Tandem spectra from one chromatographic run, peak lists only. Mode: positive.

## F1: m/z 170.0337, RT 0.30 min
[96.0674,6]; [114.0527,7]; [124.0891,4]; [125.0689,7]; [125.9215,7]; [126.0903,6]; [127.0509,6]; [128.0148,9]; [141.0430,14]; [142.0158,6]; [152.0292,27]; [152.0807,7]; [170.0359,100]

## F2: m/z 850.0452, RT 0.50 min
[172.9889,3]; [177.9839,3]; [204.9596,3]; [212.9111,4]; [233.9756,3]; [245.9377,6]; [319.9317,3]; [359.9462,6]; [392.0067,3]; [405.2153,3]; [418.8921,2]; [451.9668,3]; [471.9612,4]; [480.0062,3]; [543.9539,3]; [583.9586,3]; [675.9886,6]; [681.8453,2]; [693.9973,5]; [797.9801,3]; [807.7707,2]; [807.8813,3]; [808.0010,100]; [808.9980,19]; [809.8143,3]; [809.9551,4]; [812.9998,3]; [850.0435,37]

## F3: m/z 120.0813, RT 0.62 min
[96.9965,10]; [120.0817,100]

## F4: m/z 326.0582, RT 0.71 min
[80.0502,7]; [110.0673,7]; [120.0800,11]; [130.0522,11]; [181.0605,11]; [190.0429,7]; [192.1027,10]; [194.2103,9]; [199.1195,6]; [204.0170,5]; [206.9699,12]; [219.0347,6]; [225.0657,10]; [257.0447,9]; [264.9572,8]; [279.1030,7]; [282.9102,9]; [288.1553,10]; [302.0729,8]; [305.0107,8]; [310.1043,6]; [317.0121,7]; [317.0431,8]; [326.0612,100]

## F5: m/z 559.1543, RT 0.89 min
[137.0218,3]; [137.0466,21]; [138.0418,4]; [159.0281,46]; [160.0288,7]; [193.0040,3]; [211.0164,4]; [224.0350,15]; [225.1285,3]; [269.0946,3]; [291.0695,100]; [291.9946,5]; [292.0706,11]; [310.0863,5]; [320.8952,5]; [330.0414,8]; [340.0797,4]; [344.0486,3]; [356.0781,11]; [414.9772,4]; [415.0581,3]; [422.1009,14]; [423.0984,4]; [493.8278,4]; [513.5416,3]; [556.1537,3]; [557.3807,3]; [559.1558,8]

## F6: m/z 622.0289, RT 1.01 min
[147.9561,3]; [162.9695,3]; [170.9481,2]; [173.1225,3]; [183.9554,2]; [185.1315,3]; [210.9183,3]; [245.9220,3]; [248.9755,3]; [271.9240,2]; [279.3316,2]; [285.9506,3]; [287.9510,2]; [294.9240,4]; [331.9564,6]; [332.9403,4]; [353.9523,3]; [393.9738,4]; [394.9776,5]; [420.9148,2]; [457.9804,2]; [461.9340,4]; [477.9922,4]; [485.9271,4]; [511.0875,3]; [540.0051,11]; [558.0250,5]; [622.0285,100]

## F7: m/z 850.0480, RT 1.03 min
[227.0009,4]; [236.9557,4]; [245.9380,16]; [307.0641,4]; [319.9334,6]; [327.9977,4]; [372.9987,5]; [374.1545,7]; [388.9486,7]; [431.9504,10]; [436.9400,4]; [523.5266,6]; [523.9622,4]; [541.3734,4]; [543.8702,4]; [543.9646,5]; [563.9648,7]; [627.4813,4]; [635.5715,5]; [655.9603,5]; [659.5483,6]; [675.9669,9]; [694.0206,7]; [740.8378,4]; [808.0042,100]; [809.0063,26]; [809.9949,6]; [850.0452,46]

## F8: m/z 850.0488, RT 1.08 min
[175.9879,7]; [230.9222,4]; [246.9264,4]; [247.0065,4]; [255.9600,4]; [305.1994,4]; [319.0903,5]; [319.9347,5]; [431.9664,3]; [435.8729,4]; [452.9496,4]; [515.8945,4]; [519.0570,4]; [543.9722,12]; [563.9636,4]; [583.9747,5]; [655.9705,6]; [675.9763,11]; [693.9821,4]; [717.7017,4]; [727.0302,3]; [737.1913,3]; [757.0830,4]; [807.9034,4]; [807.9980,100]; [809.0048,25]; [830.8023,4]; [850.0542,30]

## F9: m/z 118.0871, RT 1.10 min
[83.6188,15]; [108.0097,11]; [118.0870,100]

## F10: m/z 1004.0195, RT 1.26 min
[188.0614,8]; [279.2284,7]; [378.7612,10]; [464.9173,10]; [471.0760,6]; [474.4743,11]; [490.8568,8]; [523.0923,12]; [536.7984,8]; [570.7675,6]; [596.7629,6]; [611.4733,12]; [635.3999,12]; [702.7764,9]; [716.8873,9]; [736.2675,6]; [763.8495,8]; [769.9525,7]; [787.2125,10]; [840.7722,8]; [865.7304,7]; [921.9569,6]; [922.0349,11]; [942.8439,7]; [943.4532,12]; [943.8605,11]; [943.9842,100]; [944.9918,26]

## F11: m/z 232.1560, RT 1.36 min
[85.0274,26]; [133.0882,10]; [137.9716,17]; [144.9620,7]; [148.9746,7]; [156.0590,9]; [173.0854,9]; [190.9650,13]; [212.8981,6]; [221.0605,7]; [232.1565,100]

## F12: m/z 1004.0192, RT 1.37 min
[86.0994,9]; [208.0609,6]; [372.9422,6]; [396.9968,10]; [397.9789,6]; [460.9536,6]; [461.8344,7]; [478.3217,9]; [498.8973,6]; [516.9476,7]; [519.9606,7]; [533.5613,9]; [547.9766,9]; [659.0867,6]; [706.4022,6]; [720.9581,6]; [765.9634,8]; [770.7864,8]; [831.9648,7]; [881.9615,7]; [901.4094,6]; [901.9755,7]; [943.8536,8]; [943.9908,100]; [944.8161,9]; [944.9541,6]; [945.0034,21]; [956.6734,10]

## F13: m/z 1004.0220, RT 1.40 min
[86.0950,10]; [135.0009,8]; [198.8330,7]; [461.2689,19]; [505.6698,6]; [543.7573,13]; [638.3862,9]; [666.9243,7]; [687.3036,8]; [738.3339,9]; [756.2057,6]; [768.8517,9]; [771.5059,7]; [774.9392,9]; [779.7450,6]; [780.9612,8]; [803.8462,10]; [806.9621,6]; [810.9770,6]; [829.8723,12]; [830.0097,15]; [873.8660,7]; [880.5371,6]; [943.9835,100]; [944.9067,7]; [944.9975,8]; [946.0430,13]; [966.5610,7]

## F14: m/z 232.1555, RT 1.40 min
[85.0301,23]; [88.9559,15]; [128.9519,7]; [140.0716,10]; [144.9583,11]; [159.1095,15]; [162.9700,13]; [173.0463,10]; [173.0771,9]; [184.0037,11]; [185.0858,8]; [207.9673,9]; [218.9308,5]; [222.9160,9]; [223.0506,5]; [232.1524,100]

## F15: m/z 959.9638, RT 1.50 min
[248.9217,7]; [296.3268,7]; [331.2245,7]; [335.9014,7]; [337.9309,7]; [346.9841,8]; [354.9884,8]; [383.8495,7]; [446.9056,5]; [450.9370,7]; [529.9216,7]; [546.8011,5]; [565.9706,7]; [579.7994,8]; [584.1183,7]; [748.5891,6]; [774.5433,8]; [824.2310,6]; [842.8027,6]; [873.4918,9]; [917.1818,8]; [922.0129,13]; [922.1805,12]; [940.9883,8]; [943.9988,5]; [950.2198,7]; [957.9924,43]; [959.9677,100]

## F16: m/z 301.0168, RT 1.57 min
[85.0638,5]; [129.0593,7]; [160.0901,7]; [168.0661,4]; [185.0819,33]; [185.1694,4]; [186.0859,14]; [187.0912,11]; [219.0436,3]; [221.0607,100]; [222.0676,5]; [223.0575,30]; [236.1181,5]; [243.0557,4]; [257.1631,5]; [263.9707,4]; [276.0730,5]; [296.0864,6]; [301.0181,31]

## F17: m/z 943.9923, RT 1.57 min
[200.1332,10]; [274.0957,8]; [284.0984,7]; [319.9468,7]; [332.8976,8]; [350.8035,7]; [357.9883,8]; [394.7712,7]; [459.0513,10]; [482.5775,8]; [503.8542,7]; [506.9507,8]; [511.8656,6]; [524.9301,6]; [595.9495,7]; [639.9764,6]; [640.8438,7]; [650.0226,7]; [652.8984,5]; [657.8646,5]; [712.7941,5]; [723.7396,6]; [787.6519,8]; [806.9790,9]; [821.8593,10]; [837.5053,7]; [878.2100,7]; [944.0009,100]

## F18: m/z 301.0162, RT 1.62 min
[79.0308,4]; [89.0629,3]; [156.0006,4]; [158.9859,5]; [159.0842,6]; [170.0688,2]; [185.0830,20]; [186.0907,36]; [186.9883,5]; [203.0210,3]; [204.0330,9]; [216.0632,4]; [221.0586,100]; [222.0630,8]; [223.0574,11]; [243.1005,2]; [252.0211,6]; [265.0615,2]; [282.2484,3]; [299.0882,4]; [301.0152,45]

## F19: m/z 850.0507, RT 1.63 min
[177.9833,4]; [185.9491,4]; [205.9582,3]; [245.9280,4]; [337.9449,3]; [339.9459,4]; [341.0036,5]; [356.3921,5]; [411.9474,3]; [421.4737,4]; [431.9442,4]; [491.5219,4]; [543.9198,4]; [583.9868,4]; [588.0314,4]; [655.9750,6]; [675.9176,5]; [675.9734,12]; [713.4363,4]; [755.6542,4]; [806.8328,4]; [807.8069,4]; [807.9112,5]; [807.9997,100]; [809.0096,25]; [842.0315,7]; [848.0199,4]; [850.0400,45]

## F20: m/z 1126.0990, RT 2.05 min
[146.0631,7]; [150.9776,7]; [163.9548,15]; [185.2366,9]; [188.0711,75]; [189.0714,17]; [201.0786,9]; [203.0513,9]; [205.0988,100]; [206.1012,29]; [454.4366,5]; [506.8106,7]; [542.4825,7]; [555.0558,11]; [583.9651,8]; [740.8577,6]; [786.6895,7]; [793.4187,7]; [833.3772,6]; [864.9839,6]; [921.8740,6]; [922.0091,84]; [922.3823,7]; [923.0057,7]; [944.0155,12]; [999.7492,10]; [1057.0072,8]; [1093.2413,6]

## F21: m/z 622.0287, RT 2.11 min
[173.0794,4]; [196.9749,3]; [228.9685,3]; [244.9266,5]; [245.9369,5]; [247.9335,4]; [249.9099,4]; [271.9280,4]; [285.9501,5]; [287.9485,4]; [309.9597,8]; [331.9617,12]; [351.9358,6]; [355.2710,3]; [371.9562,6]; [393.9763,8]; [396.9509,3]; [440.1135,3]; [455.9854,3]; [466.8165,3]; [477.9855,7]; [509.0696,4]; [522.9135,4]; [524.9526,3]; [540.0066,14]; [551.8433,3]; [558.0189,7]; [622.0297,100]

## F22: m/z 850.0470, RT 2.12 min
[135.0063,4]; [189.9448,3]; [245.9379,6]; [287.9984,3]; [334.9875,3]; [385.9174,3]; [436.9339,3]; [450.9720,3]; [471.9555,3]; [543.9318,3]; [563.8217,3]; [564.9623,3]; [614.4886,3]; [624.9988,3]; [626.9674,3]; [655.9829,4]; [659.8828,3]; [675.9863,6]; [676.0225,4]; [676.9773,3]; [717.4337,3]; [807.6904,3]; [807.9034,7]; [807.9977,100]; [809.0032,18]; [809.1880,3]; [847.4285,4]; [850.0475,44]

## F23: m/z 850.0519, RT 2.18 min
[243.9514,6]; [245.9337,7]; [256.9630,10]; [311.9462,4]; [311.9981,4]; [370.0811,4]; [406.9881,5]; [411.9368,5]; [436.9392,4]; [449.9725,6]; [453.9362,5]; [523.9369,6]; [526.8846,4]; [541.9738,5]; [543.9586,8]; [563.9537,5]; [563.9780,7]; [609.9304,5]; [644.3160,5]; [675.9781,10]; [689.4192,5]; [693.9898,8]; [696.9005,6]; [794.0039,5]; [799.0096,5]; [808.0015,100]; [809.0034,37]; [850.0498,53]

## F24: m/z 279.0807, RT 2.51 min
[86.0049,6]; [100.0252,9]; [116.0767,3]; [130.0678,5]; [132.0127,74]; [133.0115,5]; [133.0521,4]; [134.0607,15]; [135.0720,4]; [136.8951,3]; [146.0267,9]; [146.0607,14]; [148.0234,3]; [148.0774,100]; [149.0815,10]; [160.0770,5]; [173.0288,12]; [173.0702,4]; [174.0788,23]; [175.0867,7]; [189.0241,3]; [190.0336,49]; [191.0395,4]; [192.0443,12]; [193.0474,4]; [221.1253,4]; [223.0575,4]; [279.0813,89]

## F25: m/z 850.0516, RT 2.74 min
[145.0304,3]; [219.9862,4]; [246.9255,4]; [248.9178,3]; [287.9600,3]; [342.0576,3]; [371.9875,3]; [389.9362,4]; [411.9539,3]; [451.9391,3]; [500.9875,3]; [514.8989,3]; [523.9308,4]; [563.9690,6]; [565.4810,3]; [583.9824,5]; [592.0373,3]; [634.0056,4]; [644.9459,3]; [664.8860,3]; [675.9756,7]; [676.9948,6]; [677.9500,3]; [684.8773,3]; [694.0034,3]; [807.9971,100]; [809.0105,14]; [850.0499,31]

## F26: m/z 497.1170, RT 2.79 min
[130.0479,5]; [135.1183,5]; [136.0161,5]; [136.0613,77]; [176.9700,7]; [187.0515,6]; [188.0155,6]; [215.9839,6]; [231.1073,7]; [260.1150,7]; [261.1256,9]; [265.0566,6]; [306.0790,7]; [337.2183,6]; [348.0691,31]; [359.8111,5]; [371.6537,6]; [428.0397,26]; [432.7097,8]; [433.1045,6]; [437.1530,15]; [439.0546,7]; [439.1530,6]; [440.4544,9]; [463.8416,6]; [464.1289,14]; [488.1099,6]; [497.1158,100]

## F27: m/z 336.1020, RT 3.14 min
[86.0973,32]; [87.0894,19]; [102.0556,14]; [129.0937,15]; [143.0253,39]; [145.0530,15]; [148.0759,84]; [149.0703,15]; [158.0592,14]; [174.0797,35]; [177.0320,16]; [189.0327,100]; [190.0343,33]; [203.0469,43]; [206.1257,22]; [210.9258,14]; [231.0740,14]; [233.0704,14]; [259.0240,19]; [280.1507,20]; [302.1808,14]; [310.9103,15]; [311.1539,17]; [314.1827,19]; [317.0803,17]; [320.9568,16]; [333.4082,28]; [336.0997,97]

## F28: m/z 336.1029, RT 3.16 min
[86.0069,9]; [89.0598,10]; [115.0883,14]; [143.0298,18]; [143.0783,9]; [148.0743,30]; [153.1101,9]; [163.0258,9]; [173.0331,14]; [173.0748,9]; [174.0802,47]; [185.1609,10]; [188.0732,10]; [189.0331,92]; [190.0286,26]; [191.0319,9]; [192.0524,12]; [203.0525,18]; [214.0710,11]; [230.9875,9]; [242.9894,12]; [261.0595,11]; [308.0930,9]; [318.7428,11]; [331.1949,13]; [331.2160,11]; [334.1697,10]; [336.0981,100]

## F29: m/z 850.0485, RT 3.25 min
[175.9743,4]; [204.0902,4]; [245.9387,4]; [247.9301,5]; [250.0913,4]; [256.9686,6]; [265.1289,4]; [294.1714,4]; [322.9840,4]; [402.9079,4]; [443.0706,4]; [460.9362,4]; [469.2212,4]; [543.9559,5]; [546.1094,4]; [563.9759,6]; [635.9501,5]; [655.9122,4]; [672.2584,4]; [675.9720,6]; [677.4849,4]; [681.0811,5]; [748.8629,5]; [789.6728,4]; [807.8765,5]; [807.9995,100]; [809.0031,16]; [850.0496,28]

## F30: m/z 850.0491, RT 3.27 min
[245.9392,12]; [261.0773,4]; [274.0692,4]; [299.9233,5]; [309.9630,4]; [334.1140,4]; [339.9447,4]; [371.1876,5]; [391.7451,4]; [436.9329,4]; [440.6548,4]; [445.7745,4]; [471.9410,4]; [481.0835,4]; [563.9806,10]; [572.1927,4]; [573.5403,4]; [675.9766,13]; [691.5120,6]; [769.3201,4]; [796.2408,4]; [807.8224,7]; [807.9994,100]; [809.0209,20]; [820.2950,4]; [834.0016,4]; [848.3779,5]; [850.0488,18]

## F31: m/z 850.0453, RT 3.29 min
[129.1053,10]; [153.0089,6]; [177.0960,4]; [243.9484,4]; [323.0724,6]; [359.9483,5]; [396.1202,4]; [400.9472,5]; [449.9543,4]; [460.9859,5]; [540.5352,5]; [543.9935,5]; [558.6547,4]; [563.9816,5]; [581.2551,4]; [583.9733,5]; [613.1093,4]; [623.2943,5]; [654.4186,6]; [655.9797,4]; [675.9650,8]; [693.9863,4]; [807.8565,4]; [808.0012,100]; [809.0161,20]; [809.9913,6]; [842.6904,7]; [850.0421,45]

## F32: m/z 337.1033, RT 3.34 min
[84.0427,12]; [84.9590,15]; [104.0529,13]; [123.0619,15]; [130.0613,12]; [138.0670,20]; [139.0815,13]; [143.0850,12]; [149.0162,13]; [151.0214,12]; [157.1175,22]; [159.1136,15]; [162.0536,40]; [171.0283,15]; [189.0296,16]; [198.1311,13]; [200.1120,12]; [209.0937,24]; [226.0725,12]; [235.1097,12]; [237.9952,18]; [252.1501,13]; [255.1037,14]; [282.9956,13]; [324.8495,15]; [326.1762,20]; [335.1579,12]; [337.1075,100]

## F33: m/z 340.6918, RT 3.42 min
[84.0466,25]; [101.0657,12]; [128.0729,10]; [129.1016,18]; [166.0624,16]; [166.0865,54]; [168.0029,10]; [173.1299,56]; [179.1188,13]; [183.1252,16]; [188.1407,14]; [200.1376,14]; [201.1196,14]; [214.1316,10]; [214.1618,15]; [234.0119,10]; [239.1481,13]; [272.1769,11]; [287.1800,18]; [290.0549,11]; [294.7704,14]; [317.6892,12]; [319.0725,11]; [319.8788,11]; [331.6863,19]; [331.7640,15]; [332.7304,17]; [340.6942,100]

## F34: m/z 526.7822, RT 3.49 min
[86.0981,81]; [121.0897,15]; [129.1047,64]; [132.0880,15]; [143.0838,33]; [164.0351,16]; [171.0795,15]; [171.1106,34]; [187.1490,19]; [188.1016,22]; [197.1366,17]; [203.1081,15]; [215.1387,20]; [216.0952,17]; [363.2077,17]; [411.7584,18]; [439.2312,16]; [461.1882,16]; [482.2601,15]; [507.5081,25]; [522.0245,21]; [522.2809,93]; [522.5257,94]; [522.7831,38]; [523.7521,22]; [524.2120,19]; [524.2784,19]; [526.7806,100]

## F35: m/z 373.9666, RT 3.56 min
[84.0425,59]; [84.0815,97]; [86.0987,36]; [102.0574,77]; [111.0945,35]; [114.0560,88]; [129.1023,100]; [143.1245,40]; [147.0784,87]; [176.1175,35]; [181.0585,70]; [186.1207,50]; [189.1232,48]; [201.1132,57]; [222.1387,45]; [224.1209,38]; [224.1738,36]; [234.1221,38]; [258.0552,42]; [284.1453,37]; [323.8383,43]; [356.8433,47]; [360.7984,36]; [361.6961,36]; [367.7928,57]; [369.7185,36]; [372.2315,56]

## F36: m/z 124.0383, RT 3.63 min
[80.0510,20]; [124.0407,100]

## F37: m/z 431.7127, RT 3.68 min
[86.0983,24]; [104.0568,32]; [129.0657,16]; [132.0503,15]; [147.1136,45]; [162.0555,14]; [172.1031,15]; [174.1328,14]; [181.1000,19]; [199.0526,15]; [200.1441,15]; [218.0626,19]; [228.1151,17]; [229.0963,20]; [235.1096,24]; [241.0996,17]; [270.0718,21]; [281.0471,13]; [285.0332,14]; [362.1805,14]; [366.1884,22]; [375.1215,17]; [397.8808,22]; [411.1364,19]; [416.8182,17]; [428.6908,18]; [429.7344,14]; [431.7079,100]

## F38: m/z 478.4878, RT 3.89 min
[84.0470,14]; [89.0587,16]; [102.0571,33]; [104.0562,27]; [120.0814,32]; [129.1037,100]; [130.0523,12]; [130.0825,17]; [171.1129,13]; [177.1181,18]; [184.0656,13]; [213.0879,15]; [229.1322,17]; [240.1328,21]; [249.1341,15]; [287.0150,12]; [295.1281,11]; [341.1733,11]; [358.9765,13]; [369.1965,17]; [375.2175,20]; [376.9992,14]; [413.2043,14]; [459.2789,65]; [460.2749,12]; [476.2613,19]; [476.3073,44]; [478.4872,69]

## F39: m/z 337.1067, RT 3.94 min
[130.0694,7]; [132.1034,12]; [147.0545,9]; [153.0414,9]; [171.0805,9]; [183.0164,9]; [185.0832,10]; [207.0164,9]; [208.1095,19]; [219.7803,9]; [224.8832,11]; [275.1691,6]; [277.1617,6]; [291.1219,12]; [291.1639,10]; [299.9686,8]; [308.0876,14]; [316.1270,8]; [317.1521,9]; [327.6946,12]; [337.1060,100]

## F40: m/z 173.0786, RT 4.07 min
[84.9586,11]; [144.0018,11]; [149.9395,13]; [149.9912,6]; [150.0154,67]; [155.9752,12]; [173.0784,100]

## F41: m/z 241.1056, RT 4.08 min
[161.1007,8]; [196.0188,7]; [200.1321,8]; [205.0377,8]; [213.0010,10]; [222.9523,6]; [223.1182,4]; [228.1556,7]; [241.1062,100]

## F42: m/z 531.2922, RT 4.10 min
[86.0988,9]; [129.1009,5]; [130.0882,4]; [145.0601,6]; [154.0428,3]; [167.0131,5]; [169.0532,4]; [171.1146,3]; [182.0967,4]; [195.1229,3]; [213.0875,5]; [217.1383,6]; [218.1358,7]; [245.0966,16]; [246.1060,6]; [268.7777,4]; [302.1548,4]; [322.1730,3]; [332.1684,5]; [352.7078,6]; [358.1776,5]; [388.1382,4]; [406.6767,4]; [489.1757,5]; [490.9134,4]; [514.2860,4]; [529.2950,5]; [531.2941,100]

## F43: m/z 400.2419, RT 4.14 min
[120.0809,59]; [129.1017,29]; [140.0842,29]; [143.1170,100]; [167.1168,17]; [171.1161,48]; [172.1075,15]; [175.1224,35]; [183.1529,19]; [185.0860,14]; [185.1652,29]; [213.1583,36]; [215.0288,15]; [231.1166,14]; [231.1564,15]; [249.2057,15]; [255.1494,26]; [276.1313,21]; [294.8463,24]; [324.1257,16]; [333.1713,23]; [374.6953,14]; [376.8899,17]; [383.7300,15]; [391.2140,15]; [393.2486,14]; [395.0520,14]; [398.1996,16]

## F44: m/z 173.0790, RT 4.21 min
[84.9597,6]; [131.9932,7]; [132.9888,7]; [138.9117,4]; [142.8691,4]; [143.9992,7]; [149.0581,8]; [149.9407,9]; [150.0157,53]; [167.0033,10]; [167.9509,7]; [168.1260,3]; [171.0646,6]; [173.0789,100]

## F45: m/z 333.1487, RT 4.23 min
[79.0573,11]; [84.0460,11]; [97.0093,8]; [110.0206,15]; [121.1081,12]; [136.0855,9]; [137.0638,23]; [149.0640,22]; [151.0580,10]; [155.0893,15]; [162.1380,9]; [163.0265,9]; [170.1198,10]; [189.0334,18]; [190.0273,9]; [195.0975,11]; [195.1163,9]; [212.1091,41]; [230.1352,28]; [238.1620,9]; [240.1056,8]; [247.0578,9]; [278.0182,12]; [280.0452,9]; [292.8949,12]; [311.6842,11]; [316.1398,9]; [333.1499,100]

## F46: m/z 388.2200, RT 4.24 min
[84.0824,20]; [86.0976,100]; [104.0507,29]; [110.0694,38]; [127.0931,12]; [129.1023,14]; [141.0988,21]; [143.0804,23]; [178.1367,11]; [185.0926,12]; [187.1058,14]; [191.0830,12]; [201.1208,31]; [213.0877,22]; [223.1565,12]; [234.1289,12]; [244.1605,13]; [251.1488,19]; [259.1297,11]; [270.7617,13]; [284.1769,11]; [297.1043,11]; [301.1819,16]; [314.1508,12]; [340.2113,21]; [366.1891,11]; [379.2180,11]; [383.7200,12]

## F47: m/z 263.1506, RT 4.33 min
[113.0592,100]; [114.0684,5]; [152.8915,7]; [172.9515,5]; [178.9541,7]; [190.8165,4]; [201.7983,10]; [219.0942,7]; [227.0460,8]; [227.9802,6]; [229.0735,9]; [240.1122,6]; [263.1544,12]

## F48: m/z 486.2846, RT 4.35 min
[90.0499,8]; [104.0527,8]; [120.0796,11]; [129.1042,23]; [159.0904,18]; [191.0845,12]; [215.1432,8]; [217.1486,9]; [229.1393,8]; [257.0524,10]; [268.1317,8]; [276.9252,8]; [281.1353,9]; [326.1868,8]; [337.1563,9]; [353.2263,10]; [356.2113,11]; [401.1886,9]; [416.3107,8]; [418.1065,8]; [418.2610,8]; [439.6688,9]; [448.2824,17]; [467.6538,8]; [482.2737,9]; [484.2172,10]; [484.4532,9]; [486.2868,100]

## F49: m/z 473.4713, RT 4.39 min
[102.0604,19]; [120.0829,27]; [129.0996,63]; [169.1362,53]; [181.0897,18]; [209.0903,43]; [223.1639,22]; [239.1489,37]; [271.1381,20]; [310.1983,38]; [338.1431,22]; [372.1931,18]; [413.4167,24]; [418.7125,22]; [419.8619,20]; [424.1530,21]; [437.9306,21]; [441.5101,63]; [441.7617,43]; [442.0061,38]; [445.8759,23]; [469.6584,33]; [469.8570,32]; [470.0612,37]; [470.2786,31]; [471.2577,44]; [471.3498,22]; [473.4744,100]

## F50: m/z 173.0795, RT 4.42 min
[84.9599,16]; [94.0653,10]; [118.9241,17]; [122.0230,9]; [129.0315,16]; [131.9326,12]; [132.0078,9]; [137.0942,12]; [143.9961,12]; [150.0148,96]; [173.0786,100]

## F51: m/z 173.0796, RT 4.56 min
[84.9635,6]; [99.0050,7]; [121.1558,6]; [126.0565,8]; [130.0454,8]; [131.9318,7]; [131.9715,9]; [132.0065,7]; [140.0420,7]; [148.0475,6]; [149.9387,6]; [150.0118,32]; [150.0815,11]; [155.0681,7]; [167.9381,5]; [173.0809,100]

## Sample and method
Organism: Mus musculus
Instrument: Bruker impact HD (Q-TOF)
Preparation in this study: Tissue and biofluid extracts analysed by LC-MS/MS on a Bruker impact HD Q-TOF.
Sample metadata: time: embryonic day 17.5; treatment: poly(I:C) (maternal immune stimulation); material: colon
Title: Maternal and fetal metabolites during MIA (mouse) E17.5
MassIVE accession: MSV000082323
